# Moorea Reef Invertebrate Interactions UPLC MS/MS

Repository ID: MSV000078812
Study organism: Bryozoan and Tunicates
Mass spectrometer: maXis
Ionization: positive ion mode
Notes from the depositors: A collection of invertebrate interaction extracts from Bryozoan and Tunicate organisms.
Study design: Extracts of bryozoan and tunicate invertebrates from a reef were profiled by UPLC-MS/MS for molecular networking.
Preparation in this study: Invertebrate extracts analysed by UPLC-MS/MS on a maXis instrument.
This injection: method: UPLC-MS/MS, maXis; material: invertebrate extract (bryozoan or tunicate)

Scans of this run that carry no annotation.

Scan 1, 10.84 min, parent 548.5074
548.5031(100.00) 546.4538(22.80) 334.1607(22.80) 280.2603(26.81) 268.2986(34.79)
262.2745(25.61) 262.2507(27.59) 203.1770(21.20) 193.0882(21.20) 185.1264(21.59)
177.1710(20.00) 159.1263(23.21) 131.0888(22.40) 123.0410(22.00)

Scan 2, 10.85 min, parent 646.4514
646.4437(100.00) 644.5687(15.10) 644.5007(14.36) 585.5200(10.89) 579.5017(11.14)
461.0403(13.87) 375.2438(11.14) 374.2235(11.39) 372.1563(14.36) 286.3004(10.89)
282.2829(10.39) 177.1340(12.62) 167.0351(13.37) 158.9686(10.64)

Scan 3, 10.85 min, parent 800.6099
800.6010(100.00) 787.6360(25.00) 737.5278(24.00) 647.4276(29.49) 434.8968(30.49)
362.9270(29.49) 281.2312(24.00) 258.2333(24.50) 226.9549(68.51) 186.0776(21.50)
185.0724(22.00) 184.0744(34.01) 158.9629(24.50) 136.1071(27.49)

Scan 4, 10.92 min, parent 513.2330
513.2275(100.00) 511.3011(19.42) 473.4003(19.09) 344.1899(19.74) 311.2896(16.19)
301.2721(13.92) 283.2738(17.80) 263.9764(13.59) 244.9371(16.50) 243.9482(15.21)
226.9547(13.92) 174.9332(15.54) 158.9619(15.21) 128.9547(13.92)

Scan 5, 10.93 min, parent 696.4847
694.5562(15.77) 640.4704(17.41) 627.9006(12.07) 561.5102(41.99) 560.6055(12.76)
560.4973(100.00) 543.0895(13.68) 542.4943(20.42) 343.2312(13.68) 338.3405(11.83)
315.9602(15.31) 294.9397(12.76) 275.2759(11.83) 226.9561(13.92)

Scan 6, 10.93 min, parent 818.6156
818.6096(100.00) 816.5773(22.94) 683.6240(23.66) 634.5117(16.85) 615.5471(18.27)
515.1155(17.92) 430.9281(18.99) 297.2910(18.64) 284.1573(17.57) 278.1478(19.36)
277.1755(23.30) 226.9518(33.33) 184.0722(18.27) 157.1230(17.20)

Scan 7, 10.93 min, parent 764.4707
762.5692(11.59) 707.4872(13.31) 577.5502(11.80) 560.4990(13.31) 430.9128(22.74)
389.3026(12.02) 387.3140(10.73) 372.2830(11.80) 286.8931(11.59) 226.9496(100.00)
204.1876(10.08) 168.0778(10.30) 158.9638(55.81) 98.0911(12.02)

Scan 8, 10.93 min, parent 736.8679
712.4297(30.32) 676.4664(29.03) 562.5192(52.88) 560.5042(49.02) 489.8733(26.44)
437.1811(26.44) 362.9262(54.20) 227.9476(29.03) 226.9500(100.00) 223.1326(33.54)
200.9746(27.10) 173.0730(26.44) 158.9583(34.20) 71.9716(38.06)

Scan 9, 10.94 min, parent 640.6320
640.6224(100.00) 638.6050(12.30) 579.5825(10.31) 369.3610(9.04) 368.3526(11.03)
362.6640(9.22) 357.3499(11.93) 356.3535(36.35) 313.3216(11.93) 312.2949(13.56)
311.2931(35.82) 283.2599(12.12) 164.9265(8.86) 123.0787(9.22)

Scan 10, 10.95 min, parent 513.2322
513.2291(100.00) 511.4436(10.83) 511.3401(14.72) 464.3695(11.66) 453.3222(13.06)
309.1565(14.17) 302.1534(12.78) 283.2585(17.22) 259.1325(12.78) 226.9504(23.06)
205.1183(10.83) 197.0746(12.78) 158.9635(14.17) 107.9686(11.11)

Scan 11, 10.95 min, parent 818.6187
818.6085(99.02) 816.5158(43.26) 759.5469(60.60) 751.6192(50.98) 728.4621(42.31)
514.9219(47.12) 508.2729(48.07) 503.3479(44.24) 402.2878(46.14) 323.9689(46.14)
278.1448(47.12) 226.9528(62.50) 184.0697(100.00) 95.1180(50.00)

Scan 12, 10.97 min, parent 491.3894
491.3822(100.00) 489.3790(6.18) 489.3333(8.27) 489.2734(7.01) 468.7130(6.70)
448.3560(5.13) 433.2813(8.59) 417.2528(5.76) 287.1698(5.44) 226.9461(10.26)
223.1003(5.44) 217.1161(5.76) 158.9610(5.86) 141.0545(5.24)
